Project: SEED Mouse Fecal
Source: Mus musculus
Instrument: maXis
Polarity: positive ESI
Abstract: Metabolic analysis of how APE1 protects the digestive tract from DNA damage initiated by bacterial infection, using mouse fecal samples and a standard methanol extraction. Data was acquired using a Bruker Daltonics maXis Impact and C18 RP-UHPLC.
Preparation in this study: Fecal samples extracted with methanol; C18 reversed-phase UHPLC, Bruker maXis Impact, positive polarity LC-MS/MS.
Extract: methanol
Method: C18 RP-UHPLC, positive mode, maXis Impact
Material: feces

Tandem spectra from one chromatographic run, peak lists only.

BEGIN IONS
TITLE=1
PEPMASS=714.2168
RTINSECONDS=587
123.039 5
133.083 2
137.054 3
181.079 2
237.105 2
677.437 8
677.693 8
677.941 6
678.194 4
678.927 3
679.176 3
697.455 2
699.456 3
699.700 6
699.953 3
700.204 3
710.711 6
710.776 2
710.958 8
711.163 2
711.215 4
711.302 3
711.450 3
711.791 2
712.125 37
712.460 43
714.215 100
END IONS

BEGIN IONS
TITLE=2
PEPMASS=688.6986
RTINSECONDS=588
123.038 5
137.053 4
179.064 4
181.077 4
193.078 3
195.093 6
237.102 3
255.116 3
385.176 3
645.906 4
655.423 4
655.681 9
655.931 4
656.908 6
668.102 9
668.163 6
668.430 13
668.669 6
668.773 8
669.101 4
677.441 10
677.695 5
685.361 3
685.425 6
685.550 4
686.165 3
686.422 5
686.583 3
686.756 3
688.699 100
END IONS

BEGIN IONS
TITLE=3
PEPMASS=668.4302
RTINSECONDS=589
655.432 5
655.679 5
655.930 4
666.435 65
666.686 100
666.827 2
668.434 22
END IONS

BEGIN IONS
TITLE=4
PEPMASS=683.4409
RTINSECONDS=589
123.039 8
181.077 7
197.074 5
209.077 5
237.104 5
646.161 5
666.435 70
666.684 100
666.936 87
667.185 46
667.437 23
667.689 12
667.916 6
668.176 13
668.419 9
668.674 6
680.946 12
681.195 12
681.342 5
681.441 16
681.566 5
683.444 76
END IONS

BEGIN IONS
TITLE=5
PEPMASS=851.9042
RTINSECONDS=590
181.078 1
310.921 1
802.870 12
803.207 16
803.538 14
803.874 8
804.208 4
804.536 1
806.022 1
816.786 1
826.496 1
830.232 1
830.361 2
830.509 1
832.225 2
832.557 2
832.891 2
838.534 1
838.805 1
848.161 1
848.214 1
848.402 1
848.535 2
848.875 2
849.214 1
849.549 1
849.645 1
849.899 1
850.030 2
851.903 100
END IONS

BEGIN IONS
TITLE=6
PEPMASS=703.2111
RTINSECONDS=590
123.038 4
137.055 4
158.960 4
226.946 8
255.115 3
385.178 2
655.684 3
666.432 6
666.690 12
666.936 11
667.180 4
682.776 7
683.111 7
683.442 5
688.451 8
688.698 11
688.947 12
689.202 5
689.451 2
699.461 3
699.706 14
699.766 2
699.955 16
700.204 11
700.449 5
700.543 4
700.710 3
701.265 2
701.366 2
701.439 4
701.563 6
703.209 100
END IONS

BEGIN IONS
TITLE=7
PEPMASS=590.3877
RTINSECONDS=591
123.040 6
137.055 4
181.078 2
193.078 3
195.094 2
197.074 3
226.946 2
235.125 2
237.105 2
252.870 4
255.113 4
320.857 4
329.150 2
529.450 3
587.400 3
587.539 100
588.541 46
590.387 83
END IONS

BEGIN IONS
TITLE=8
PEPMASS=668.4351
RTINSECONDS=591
655.427 3
655.680 5
655.929 3
666.434 66
666.685 100
668.435 20
END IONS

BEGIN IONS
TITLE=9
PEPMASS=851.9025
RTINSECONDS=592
123.038 1
133.083 1
137.055 1
158.961 1
226.946 1
795.023 1
802.868 9
803.205 18
803.538 13
803.869 7
804.209 3
804.530 1
806.017 1
809.527 1
809.857 1
816.776 1
817.267 1
825.200 1
825.531 1
832.216 2
832.558 1
832.893 1
838.515 1
848.210 1
848.534 2
848.872 1
849.227 1
849.550 1
849.799 1
850.034 1
850.139 1
850.295 1
851.902 100
END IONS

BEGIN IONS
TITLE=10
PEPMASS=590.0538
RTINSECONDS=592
123.038 8
137.054 4
165.049 2
181.076 3
184.885 3
193.080 3
195.099 3
197.074 3
209.075 2
237.104 3
252.870 5
255.115 3
295.142 2
320.856 4
329.154 2
529.446 5
530.454 3
587.315 2
587.537 100
588.541 53
590.051 81
END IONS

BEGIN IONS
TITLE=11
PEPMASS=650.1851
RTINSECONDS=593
123.040 90
181.079 45
195.091 47
197.073 44
209.074 43
223.090 39
237.105 58
253.101 35
255.114 43
269.130 42
295.150 34
313.157 37
329.155 34
345.146 34
402.252 43
405.240 45
417.257 50
417.755 45
438.278 44
496.316 36
525.346 34
533.330 34
583.884 33
621.409 37
634.899 53
635.155 99
635.399 100
635.651 40
635.899 35
646.659 64
646.908 60
647.412 59
647.513 39
648.088 45
648.415 88
END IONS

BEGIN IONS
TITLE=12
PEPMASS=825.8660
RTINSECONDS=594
794.762 2
802.869 74
803.203 100
803.539 74
803.871 39
804.207 20
804.539 5
805.771 4
806.021 4
822.213 6
822.549 11
822.886 7
823.214 4
823.542 3
824.083 3
824.195 29
825.863 3
END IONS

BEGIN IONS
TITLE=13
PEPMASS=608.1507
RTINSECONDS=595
64.978 2
121.059 2
123.038 9
137.053 2
158.958 2
165.047 2
181.082 2
191.067 2
193.083 3
195.096 2
197.074 5
200.948 30
211.088 3
221.110 2
253.136 2
255.113 3
267.112 4
277.137 2
293.132 2
309.125 2
311.140 3
323.135 2
336.918 4
605.307 2
605.400 3
606.383 2
608.150 100
END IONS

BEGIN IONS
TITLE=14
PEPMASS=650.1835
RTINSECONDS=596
117.088 25
123.039 79
137.053 45
181.079 35
193.080 48
195.096 26
197.077 32
209.072 23
221.112 30
223.089 37
226.946 29
255.114 30
291.148 29
307.148 26
313.156 25
329.147 50
388.236 25
405.246 24
447.269 24
475.296 53
475.799 23
525.342 27
533.840 24
540.340 25
547.859 32
591.377 44
620.398 30
635.401 29
647.304 30
647.415 35
647.765 24
648.087 61
648.415 100
END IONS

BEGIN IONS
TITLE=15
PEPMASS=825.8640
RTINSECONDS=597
794.763 3
802.869 76
803.204 100
803.538 68
803.873 35
804.206 14
804.540 6
805.509 2
805.770 3
806.023 3
806.272 2
806.518 2
822.216 11
822.548 19
822.885 15
823.219 11
823.554 5
824.075 3
824.196 9
END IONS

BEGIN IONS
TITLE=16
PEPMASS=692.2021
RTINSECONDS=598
123.036 3
137.054 4
197.074 4
216.920 2
226.944 4
255.115 3
655.423 4
655.682 9
655.932 7
656.177 6
660.662 3
660.912 2
671.673 8
671.925 8
672.173 5
672.425 3
677.439 10
677.694 11
677.941 11
678.197 5
678.436 4
688.455 5
688.697 18
688.783 7
688.947 16
689.118 5
689.198 14
689.383 3
689.449 11
689.565 3
689.858 3
692.202 100
END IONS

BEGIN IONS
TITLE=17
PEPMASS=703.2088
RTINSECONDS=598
123.039 2
158.959 1
197.075 2
209.073 2
226.947 4
385.177 1
666.440 2
666.682 4
666.939 3
671.926 2
682.679 2
682.933 2
683.180 3
688.438 2
691.952 2
692.204 1
699.472 1
699.702 2
699.963 2
700.199 1
700.433 3
700.550 1
700.574 2
701.310 1
701.373 2
701.450 2
701.553 3
701.678 2
703.208 100
END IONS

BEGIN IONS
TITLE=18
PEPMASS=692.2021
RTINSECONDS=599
123.038 3
158.961 2
181.078 3
197.075 4
226.946 4
255.113 2
329.148 2
655.425 8
655.682 9
655.933 6
656.176 3
660.922 2
671.674 5
671.921 5
672.173 5
672.426 2
677.435 5
677.693 7
677.941 8
678.193 4
678.441 2
688.448 8
688.696 12
688.787 7
688.947 9
689.144 2
689.197 5
689.445 4
689.558 3
689.697 3
689.756 2
689.940 2
690.550 3
692.202 100
END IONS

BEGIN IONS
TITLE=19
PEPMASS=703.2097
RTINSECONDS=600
123.040 2
133.083 1
137.054 1
158.961 1
179.065 1
181.079 1
197.073 2
226.946 4
237.103 1
341.151 1
666.685 4
666.938 1
667.186 1
671.424 1
671.924 1
682.681 1
682.931 1
688.698 1
691.948 2
699.461 1
699.962 2
700.299 1
700.439 2
701.416 11
701.545 2
703.208 100
END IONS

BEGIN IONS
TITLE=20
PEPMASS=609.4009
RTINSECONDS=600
123.039 3
137.053 3
179.062 1
181.079 3
195.093 1
197.073 2
200.948 15
226.950 1
235.128 2
237.107 2
253.102 2
255.114 2
295.142 2
309.154 1
329.153 2
336.920 2
607.401 2
607.899 43
609.399 100
END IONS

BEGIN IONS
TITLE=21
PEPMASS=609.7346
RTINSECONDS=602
123.038 3
137.054 3
177.084 2
181.079 2
183.060 1
193.080 2
197.071 1
200.947 13
209.073 1
211.088 2
226.948 1
237.103 1
255.112 1
271.113 1
281.129 1
295.148 1
311.142 1
323.138 1
336.920 2
607.301 1
607.381 1
607.899 42
608.079 1
608.149 48
609.734 100
END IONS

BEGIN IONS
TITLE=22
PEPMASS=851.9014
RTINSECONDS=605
802.869 3
803.203 4
803.540 3
803.872 2
804.203 1
828.872 2
829.200 2
829.533 1
829.865 1
830.209 1
832.509 1
840.365 1
840.516 1
840.663 1
850.026 1
851.901 100
END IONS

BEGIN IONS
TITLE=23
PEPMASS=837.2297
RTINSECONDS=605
123.038 1
226.947 2
255.115 1
362.923 1
784.015 1
794.766 1
811.366 1
814.190 1
814.526 3
814.864 3
815.214 1
816.771 1
817.026 1
817.543 2
817.879 3
818.215 2
818.542 2
825.660 1
825.946 1
826.380 1
833.278 1
833.388 1
833.514 1
833.643 1
833.881 1
833.928 1
834.082 1
834.221 2
834.534 1
834.673 1
834.873 1
837.226 100
END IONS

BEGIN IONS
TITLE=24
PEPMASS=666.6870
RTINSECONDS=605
123.039 8
137.052 4
158.958 3
179.066 5
181.080 7
195.094 4
197.071 5
209.074 5
221.112 4
226.946 11
237.106 3
253.097 3
255.115 3
311.137 4
329.150 4
351.167 3
363.167 3
643.755 3
649.411 5
649.658 5
649.908 5
650.160 3
655.675 4
663.430 3
664.413 4
666.685 100
END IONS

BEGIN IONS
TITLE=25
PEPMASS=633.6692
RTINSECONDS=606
123.041 6
137.053 4
153.046 3
158.960 8
179.065 5
193.080 3
195.096 5
197.076 3
209.074 3
211.088 3
223.090 4
226.946 12
235.123 4
255.114 5
267.117 3
271.108 3
294.861 3
313.151 4
329.151 6
341.154 3
424.263 3
473.420 3
571.489 7
572.499 4
609.402 5
609.736 4
616.395 3
616.645 3
616.891 3
630.083 3
630.535 8
631.303 3
631.505 8
631.598 4
633.666 100
END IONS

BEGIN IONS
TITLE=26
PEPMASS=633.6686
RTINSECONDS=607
123.039 8
137.053 4
158.960 9
177.084 3
179.065 4
181.077 4
193.079 3
195.095 4
197.072 3
209.074 3
226.947 9
235.127 4
237.103 3
253.136 3
255.115 5
269.128 3
295.140 4
311.140 3
313.154 4
329.152 8
341.152 3
531.461 4
571.497 5
573.507 3
609.393 4
609.731 5
616.644 4
616.887 3
630.411 3
630.523 3
630.556 3
631.432 4
631.514 9
631.609 3
631.804 2
633.665 100
END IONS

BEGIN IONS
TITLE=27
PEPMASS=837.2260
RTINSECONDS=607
123.040 1
226.947 1
362.920 1
795.275 1
804.118 1
809.621 1
814.196 3
814.526 3
814.862 4
815.198 1
817.028 1
817.540 1
817.884 1
818.214 1
825.787 1
825.935 1
826.229 1
826.512 1
827.624 1
833.389 1
833.519 1
833.880 1
834.085 1
834.239 1
834.381 1
834.525 1
835.012 1
835.195 1
835.387 1
835.525 1
835.635 1
837.226 100
END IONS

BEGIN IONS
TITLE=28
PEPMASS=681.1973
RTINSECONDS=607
123.038 4
137.055 2
158.959 2
197.075 2
211.087 2
237.103 3
255.117 2
267.110 2
311.138 2
329.151 2
644.425 5
644.675 4
644.930 2
658.096 5
658.427 2
666.431 4
666.688 7
666.933 5
667.185 2
677.440 2
677.494 3
677.687 6
677.795 2
677.942 7
678.193 7
678.434 5
678.489 3
678.630 3
679.443 9
681.196 100
END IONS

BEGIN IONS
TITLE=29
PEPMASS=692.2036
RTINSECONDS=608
123.039 2
137.053 1
181.081 1
197.075 2
209.074 1
226.947 2
329.152 1
655.431 1
655.675 2
655.925 1
674.925 1
675.426 1
680.942 1
681.191 1
688.708 1
688.939 1
689.213 1
689.374 1
689.700 1
689.977 1
692.202 100
END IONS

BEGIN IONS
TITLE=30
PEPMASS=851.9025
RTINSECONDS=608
137.056 1
226.947 1
799.851 1
802.874 2
803.206 4
803.538 2
803.874 1
828.866 1
829.207 1
829.534 1
829.873 1
830.207 1
831.546 1
831.784 1
840.374 1
840.526 1
840.666 1
846.653 1
849.238 1
849.413 1
849.856 1
850.030 1
851.902 100
END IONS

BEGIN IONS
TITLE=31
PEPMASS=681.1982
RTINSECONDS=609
123.037 4
133.085 1
137.053 2
179.064 2
181.080 3
193.080 2
197.074 4
226.947 2
237.107 2
325.157 2
329.153 2
431.267 2
644.434 2
644.673 3
644.922 2
666.437 3
666.689 5
666.933 2
667.188 3
677.439 1
677.689 5
677.944 5
678.112 2
678.198 4
678.440 5
678.638 2
679.450 4
681.196 100
END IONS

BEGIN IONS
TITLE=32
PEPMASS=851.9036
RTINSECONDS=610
123.038 1
802.868 2
803.202 3
803.542 2
803.875 1
804.211 1
828.868 1
829.209 1
829.538 1
831.294 1
840.518 1
848.544 1
848.957 1
849.366 1
849.544 1
849.871 1
850.031 1
850.206 1
851.903 100
END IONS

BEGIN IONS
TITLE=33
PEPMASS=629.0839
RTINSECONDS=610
123.039 5
137.054 2
163.070 2
181.080 3
193.081 2
195.096 2
197.075 2
237.104 2
253.097 1
295.143 2
313.156 2
323.135 2
325.153 1
329.150 3
571.498 2
616.638 1
626.354 1
627.296 2
627.400 6
627.518 7
629.082 100
END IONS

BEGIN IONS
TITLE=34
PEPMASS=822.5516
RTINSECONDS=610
226.948 1
783.753 1
798.622 1
799.525 3
799.852 4
800.188 3
800.514 2
800.771 1
800.859 1
802.493 1
802.871 14
803.207 14
803.539 10
803.876 5
804.204 2
805.777 1
811.500 1
813.365 1
813.491 1
815.257 1
818.883 1
819.211 1
819.360 1
819.499 2
819.649 2
819.933 2
820.033 1
820.282 3
820.527 3
820.627 1
820.769 1
820.878 1
821.024 1
822.552 100
END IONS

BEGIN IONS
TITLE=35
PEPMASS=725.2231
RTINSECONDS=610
197.072 2
681.193 3
681.449 4
685.427 3
691.951 11
692.205 11
692.456 12
692.702 6
692.956 3
706.793 5
707.137 4
707.457 3
708.948 2
713.966 9
714.215 4
714.457 2
717.314 2
721.470 18
721.805 45
721.939 2
722.140 41
722.212 3
722.472 20
722.807 9
722.951 2
723.141 3
723.453 4
723.588 2
725.222 100
END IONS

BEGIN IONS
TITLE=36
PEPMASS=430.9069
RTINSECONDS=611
90.976 80
123.039 45
125.060 6
137.053 11
158.961 100
163.110 5
165.088 9
175.031 9
181.081 25
183.062 7
184.884 17
193.080 7
197.074 14
203.102 7
207.096 7
209.076 26
222.121 6
223.090 10
226.946 60
237.105 7
255.114 11
329.157 6
357.140 6
373.189 5
375.241 11
429.160 7
429.225 7
429.311 15
429.360 7
END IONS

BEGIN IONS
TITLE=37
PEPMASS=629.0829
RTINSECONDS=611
123.039 4
125.017 1
137.055 1
158.961 1
163.068 2
181.081 2
193.078 1
195.094 1
197.075 3
209.073 1
226.948 1
237.103 2
295.142 1
311.141 1
325.159 1
329.152 1
402.253 1
409.258 1
496.319 1
626.510 1
627.397 2
627.518 6
629.082 100
END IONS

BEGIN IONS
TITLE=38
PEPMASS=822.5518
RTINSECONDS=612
123.039 1
798.867 1
799.514 2
799.851 2
800.191 2
800.788 1
802.871 8
803.205 9
803.540 7
803.874 4
803.986 1
804.209 1
805.509 1
811.504 1
813.366 1
813.515 1
816.757 1
818.868 1
819.204 1
819.370 1
819.512 1
819.646 1
819.793 2
819.934 1
820.031 1
820.223 1
820.279 2
820.529 3
820.624 1
820.781 1
821.028 1
822.552 100
END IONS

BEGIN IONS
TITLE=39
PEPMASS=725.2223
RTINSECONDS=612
123.040 2
680.947 4
681.196 4
681.450 5
681.700 2
685.427 4
691.952 9
692.204 16
692.453 14
692.702 9
692.961 3
706.795 6
707.126 4
707.457 3
713.964 8
714.215 4
714.468 3
714.704 3
721.470 12
721.698 3
721.804 23
721.948 3
722.140 27
722.218 3
722.324 4
722.468 12
722.808 5
723.449 6
723.582 3
725.221 100
END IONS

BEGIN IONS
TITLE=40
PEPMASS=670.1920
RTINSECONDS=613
123.039 10
137.056 5
158.959 7
181.079 7
193.077 5
195.095 8
197.074 4
209.074 6
223.089 5
226.947 6
237.104 8
251.116 4
253.101 5
295.146 5
325.157 4
351.171 4
633.674 4
652.913 6
653.167 7
653.416 6
655.426 8
655.679 12
655.929 13
656.185 5
666.684 17
666.936 27
667.188 13
667.436 12
667.691 5
668.114 4
670.190 100
END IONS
